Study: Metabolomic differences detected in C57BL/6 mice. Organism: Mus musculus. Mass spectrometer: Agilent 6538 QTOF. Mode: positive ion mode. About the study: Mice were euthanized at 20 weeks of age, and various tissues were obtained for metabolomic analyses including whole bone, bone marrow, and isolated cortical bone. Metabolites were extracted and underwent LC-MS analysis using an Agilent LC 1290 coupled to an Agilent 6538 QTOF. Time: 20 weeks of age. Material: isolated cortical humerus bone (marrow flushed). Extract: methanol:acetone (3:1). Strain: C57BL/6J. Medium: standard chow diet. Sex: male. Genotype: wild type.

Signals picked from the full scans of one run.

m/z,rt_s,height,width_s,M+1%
127.971,414,1.6e3,31,-
690.239,414,1.3e3,10,-
303.643,416,6.6e3,8,-
302.626,416,4.8e3,10,-
312.630,416,4.2e3,7,-
648.273,416,3.8e3,10,-
658.228,416,3.4e3,11,54
607.288,416,3.2e3,10,-
675.290,416,3.0e3,7,42
383.161,416,2.8e3,10,-
304.141,416,2.3e3,11,-
663.252,416,1.9e3,8,-
650.275,416,1.6e3,8,-
562.318,417,5.5e3,7,-
289.646,417,5.3e3,10,-
614.259,417,3.9e3,11,41
267.266,417,3.4e3,10,-
305.148,417,2.1e3,7,-
628.284,417,2.0e3,10,-
636.233,417,1.9e3,10,-
410.551,417,1.8e3,10,66
611.314,417,1.6e3,15,90
258.107,417,1.4e3,15,-
281.658,419,7.7e3,8,-
280.649,419,5.2e3,5,-
560.300,419,3.8e3,8,-
291.644,419,2.9e3,10,36
104.954,419,2.8e3,8,-
634.226,419,2.1e3,12,-
631.321,419,1.9e3,7,-
315.026,419,1.9e3,18,-
335.159,419,1.6e3,10,-
1065.673,419,1.5e3,5,-
337.174,419,1.5e3,10,-
268.268,419,1.1e3,14,-
140.540,420,5.2e3,8,-
252.948,420,3.2e3,10,-
532.331,420,3.1e3,8,-
288.635,420,2.8e3,7,-
1041.671,420,2.7e3,7,49
600.264,420,2.6e3,11,-
1039.656,420,2.6e3,5,77
627.291,420,1.8e3,7,-
1063.657,420,1.3e3,5,87
316.021,421,7.8e3,10,-
275.626,421,7.1e3,7,-
237.987,421,6.4e3,12,-
991.660,421,6.2e3,5,-
603.292,421,5.4e3,7,-
459.241,421,5.3e3,8,27
588.225,421,5.1e3,11,-
279.642,421,4.9e3,10,-
478.320,421,4.7e3,8,36
515.811,421,4.7e3,5,-
1037.641,421,4.4e3,5,-
597.268,421,4.2e3,7,-
598.255,421,4.0e3,10,35
266.624,421,3.9e3,8,-
259.652,421,3.8e3,8,-
558.285,421,3.7e3,10,47
156.513,421,3.6e3,12,-
282.014,421,2.8e3,11,-
310.028,421,2.5e3,12,-
129.933,421,2.4e3,37,-
644.188,421,2.2e3,7,-
321.578,421,1.7e3,7,-
278.625,421,1.7e3,8,-
311.162,421,1.4e3,23,-
1019.687,421,1.3e3,5,-
704.141,421,1.3e3,7,-
661.247,421,1.2e3,11,-
516.301,423,7.6e3,7,32
148.529,423,6.8e3,10,-
576.275,423,6.5e3,11,-
147.087,423,6.4e3,255,-
580.281,423,5.2e3,8,42
128.960,423,4.9e3,83,-
715.427,423,3.3e3,5,-
578.273,423,3.2e3,8,-
240.235,423,2.8e3,16,-
125.964,423,2.4e3,22,-
602.268,423,2.4e3,7,-
552.253,423,2.2e3,5,-
1098.618,423,2.1e3,5,-
678.122,423,1.6e3,7,-
654.290,423,1.3e3,10,-
683.730,424,2.0e3,8,-
236.830,424,2.0e3,15,-
313.590,424,1.9e3,7,-
152.901,424,1.9e3,15,-
606.303,424,1.6e3,8,-
309.618,424,1.4e3,5,-
217.103,425,4.5e3,16,-
295.188,425,2.1e3,12,-
530.351,427,7.9e3,5,32
133.036,427,5.5e3,12,-
425.224,427,3.7e3,7,48
623.864,427,3.6e3,7,76
490.283,427,3.2e3,8,-
532.363,427,2.9e3,5,-
584.327,427,1.8e3,10,-
215.119,427,1.5e3,45,-
102.951,428,7.6e3,112,-
146.064,428,7.5e3,31,-
273.661,428,4.7e3,5,-
417.216,428,3.3e3,12,-
634.331,428,2.3e3,8,-
566.309,428,1.8e3,10,-
245.095,428,1.4e3,35,-
592.323,428,1.3e3,8,-
272.041,428,1.2e3,22,-
288.014,429,3.9e3,23,-
176.113,429,3.0e3,34,-
290.013,429,2.5e3,25,-
528.334,429,2.1e3,8,-
589.305,429,1.2e3,5,-
220.854,431,2.6e3,7,-
633.333,431,2.0e3,8,60
237.076,431,1.3e3,19,-
413.261,431,1.2e3,10,-
108.957,432,3.3e3,10,-
161.101,432,2.1e3,44,-
295.147,432,1.6e3,5,-
199.125,432,1.3e3,19,-
230.092,432,1.3e3,26,-
213.861,435,2.0e3,34,-
196.855,435,1.5e3,23,-
238.992,435,1.3e3,10,-
175.118,436,5.6e3,30,-
231.900,436,2.6e3,10,-
305.154,436,2.3e3,23,-
278.892,436,1.5e3,15,-
243.893,436,1.4e3,63,-
151.935,438,1.5e3,54,-
656.347,438,1.3e3,10,80
648.352,439,7.9e3,7,68
439.900,439,5.0e3,7,-
645.875,439,2.2e3,8,76
139.984,439,2.0e3,94,-
163.966,439,2.0e3,33,-
453.157,439,1.2e3,8,-
123.962,440,5.6e3,31,-
117.957,440,2.4e3,74,-
655.340,440,1.5e3,16,-
254.866,440,1.5e3,23,-
244.023,440,1.4e3,20,-
323.221,440,1.2e3,40,-
115.975,442,5.5e3,31,-
299.061,442,2.0e3,8,-
189.134,442,1.5e3,16,-
210.830,442,1.3e3,23,-
133.036,443,3.8e3,18,-
246.857,444,2.7e3,121,-
234.880,446,1.3e3,69,-
194.859,446,1.2e3,12,-
126.097,447,2.6e3,18,-
104.954,447,2.2e3,60,-
292.875,447,1.6e3,38,-
172.130,447,1.2e3,23,-
206.885,449,1.6e3,33,-
670.365,450,4.3e3,12,82
305.148,450,1.8e3,12,-
152.901,450,1.3e3,20,-
115.975,451,6.3e3,12,-
454.572,451,4.4e3,10,85
670.374,451,3.7e3,10,96
678.357,451,1.6e3,7,-
334.841,451,1.3e3,41,-
153.900,451,1.3e3,19,-
195.875,451,1.2e3,30,-
217.097,453,4.1e3,35,-
125.984,453,3.5e3,93,-
141.953,454,6.4e3,162,-
143.995,454,5.2e3,119,-
139.121,454,3.8e3,22,-
308.841,454,1.9e3,7,-
282.897,454,1.7e3,33,-
150.933,454,1.5e3,56,-
158.946,454,1.5e3,30,-
222.999,454,1.4e3,10,-
237.006,454,1.4e3,12,-
453.164,454,1.2e3,25,-
162.916,455,5.1e3,110,-
221.874,455,2.7e3,30,-
295.188,455,1.8e3,22,-
324.886,455,1.4e3,35,-
149.935,457,2.7e3,78,-
159.965,457,2.5e3,23,-
194.854,457,1.4e3,33,-
140.915,458,3.1e3,93,-
318.871,458,1.8e3,42,-
272.873,458,1.7e3,57,-
158.092,458,1.2e3,14,-
180.880,459,1.6e3,22,-
292.869,459,1.2e3,20,-
699.369,459,1.2e3,7,-
232.886,461,2.3e3,46,-
700.372,461,1.2e3,15,-
248.049,461,1.2e3,15,-
114.955,462,7.0e3,166,-
469.252,462,6.0e3,5,57
220.854,462,3.5e3,38,-
153.060,462,3.2e3,49,-
692.378,462,2.9e3,12,98
185.058,462,2.2e3,20,-
256.902,462,2.1e3,94,-
689.901,462,2.0e3,7,-
222.854,462,2.0e3,44,-
242.126,462,1.9e3,34,-
204.884,464,6.0e3,89,-
139.104,464,4.2e3,27,-
305.148,464,2.0e3,12,-
212.100,465,4.2e3,26,-
197.891,465,3.1e3,27,-
191.072,465,2.9e3,26,-
289.119,465,1.2e3,26,-
221.108,465,1.2e3,18,-
170.087,466,6.1e3,54,-
111.073,466,3.1e3,40,-
138.969,466,1.6e3,12,-
231.905,468,4.7e3,121,-
156.074,469,7.3e3,50,11
130.084,469,5.7e3,45,-
168.111,469,3.7e3,59,-
285.089,469,1.8e3,59,-
176.141,469,1.4e3,18,-
224.956,470,1.7e3,26,-
322.946,472,3.0e3,11,-
172.856,472,1.9e3,14,-
123.962,473,6.0e3,23,-
714.394,473,3.1e3,7,62
484.256,473,3.1e3,7,-
128.960,473,2.3e3,5,-
263.109,473,1.4e3,18,-
308.841,473,1.4e3,26,-
215.119,473,1.3e3,30,-
312.925,473,1.3e3,27,-
482.269,474,1.5e3,10,-
152.901,476,1.5e3,11,-
295.990,476,1.4e3,11,-
254.965,477,4.8e3,27,-
126.101,477,3.9e3,37,-
153.064,477,2.6e3,45,-
426.150,477,2.6e3,16,-
220.984,477,1.6e3,30,-
221.102,477,1.2e3,15,-
178.884,478,4.6e3,64,-
338.919,478,3.0e3,25,-
172.861,478,2.0e3,15,-
280.020,478,1.8e3,30,-
176.889,478,1.7e3,26,-
306.980,478,1.6e3,27,-
295.996,480,1.5e3,16,-
149.940,480,1.5e3,14,-
296.954,480,1.3e3,20,-
285.276,480,1.2e3,38,-
223.030,481,7.4e3,23,-
201.049,481,1.2e3,18,-
453.164,481,1.2e3,19,-
322.946,483,3.4e3,8,-
208.986,483,2.5e3,29,-
339.938,483,2.0e3,25,-
116.102,483,1.6e3,20,-
206.885,483,1.4e3,38,-
439.039,483,1.3e3,19,-
159.060,483,1.2e3,5,-
115.975,484,6.3e3,37,-
102.923,484,6.2e3,15,-
498.930,484,2.9e3,8,-
198.121,484,2.1e3,19,-
499.272,484,1.8e3,7,-
227.111,484,1.6e3,60,-
152.897,484,1.4e3,20,-
126.961,485,7.0e3,50,-
305.154,485,2.7e3,27,-
197.891,485,2.6e3,41,-
328.891,485,1.8e3,31,-
323.971,485,1.7e3,33,-
101.058,487,1.5e3,20,-
161.977,488,1.8e3,8,-
222.854,488,1.7e3,8,-
239.998,488,1.6e3,26,-
349.176,488,1.2e3,57,-
266.874,491,1.3e3,15,-
144.923,492,1.6e3,44,-
532.170,493,2.0e3,12,-
121.964,493,1.7e3,42,-
513.271,495,4.1e3,8,96
186.893,496,1.6e3,15,-
198.125,498,2.2e3,19,-
168.887,498,1.2e3,19,-
132.075,499,2.0e3,38,-
161.106,500,2.2e3,35,-
289.119,500,1.4e3,25,-
208.981,500,1.3e3,11,-
172.861,502,1.8e3,19,-
292.875,502,1.7e3,22,-
126.097,504,2.5e3,20,-
215.119,504,1.7e3,23,-
527.951,506,4.2e3,7,74
324.886,506,1.6e3,34,-
241.877,506,1.5e3,26,-
110.941,507,4.5e3,187,-
282.902,507,1.5e3,12,-
323.221,507,1.3e3,52,-
161.101,507,1.2e3,31,-
157.891,507,1.2e3,41,-
166.128,508,3.7e3,54,-
107.947,510,7.3e3,154,-
160.982,510,3.7e3,282,-
106.062,510,1.7e3,31,-
217.097,511,3.7e3,15,-
220.860,511,2.8e3,20,-
116.947,511,2.4e3,40,-
172.856,511,1.5e3,12,-
101.114,511,1.2e3,23,-
220.854,513,2.1e3,19,-
198.121,513,1.6e3,35,-
205.905,515,3.6e3,244,-
139.100,515,2.8e3,10,-
158.946,515,1.8e3,57,-
541.307,515,1.2e3,7,-
120.968,517,5.8e3,18,-
542.627,517,3.4e3,8,77
217.103,518,4.2e3,35,-
201.883,518,2.7e3,94,-
116.102,518,1.9e3,12,-
138.965,518,1.5e3,35,-
305.908,518,1.2e3,11,-
206.880,518,1.2e3,14,-
115.975,519,6.4e3,27,-
142.974,519,4.9e3,166,-
214.136,519,4.3e3,245,-
159.965,519,2.3e3,33,-
104.954,519,2.0e3,30,-
226.158,519,1.5e3,19,-
241.877,519,1.3e3,14,-
353.263,519,1.3e3,18,-
243.936,519,1.2e3,10,-
318.871,521,1.4e3,50,-
129.933,521,1.2e3,14,-
557.299,525,3.9e3,7,84
204.884,525,3.5e3,31,-
164.925,525,1.4e3,34,-
108.957,526,6.1e3,63,-
212.140,526,2.6e3,119,-
172.861,526,1.8e3,14,-
1559.908,526,1.4e3,37,-
437.190,528,1.3e3,22,-
269.032,528,1.2e3,22,-
134.891,529,2.2e3,97,-
104.951,530,1.7e3,15,-
234.880,530,1.2e3,10,-
158.946,532,1.6e3,14,-
132.899,532,1.5e3,83,-
194.932,533,1.6e3,133,-
126.965,534,5.2e3,11,-
168.111,534,1.6e3,8,-
213.886,534,1.6e3,15,-
116.106,534,1.3e3,14,-
571.976,536,3.6e3,7,93
349.176,536,1.5e3,7,-
161.101,537,1.7e3,14,-
215.119,537,1.4e3,12,-
240.839,537,1.2e3,20,-
437.183,537,1.2e3,12,-
305.148,538,2.0e3,25,-
292.869,538,1.3e3,22,-
178.884,540,2.0e3,16,-
220.854,540,1.7e3,5,-
245.095,540,1.2e3,15,-
115.956,541,4.8e3,8,-
111.943,541,4.1e3,16,-
172.856,541,2.3e3,22,-
213.881,541,1.3e3,16,-
130.998,544,2.5e3,8,-
120.968,545,5.3e3,78,-
586.649,545,3.6e3,5,57
278.892,545,1.4e3,14,-
123.962,547,5.6e3,15,-
172.861,547,2.4e3,20,-
115.975,548,5.2e3,11,-
241.877,548,2.2e3,76,-
116.970,551,1.9e3,27,-
193.923,551,1.6e3,16,-
254.866,552,1.2e3,12,-
128.960,553,3.0e3,41,-
152.901,553,2.3e3,12,-
215.119,553,1.5e3,27,-
135.919,555,4.2e3,12,-
342.058,555,2.7e3,11,-
601.329,555,2.4e3,8,117
296.062,555,2.2e3,8,-
175.915,555,2.1e3,37,-
193.928,555,1.5e3,25,-
172.089,555,1.3e3,10,-
348.072,555,1.2e3,16,-
221.015,556,6.5e3,11,18
111.513,556,5.1e3,5,-
537.188,556,2.1e3,7,-
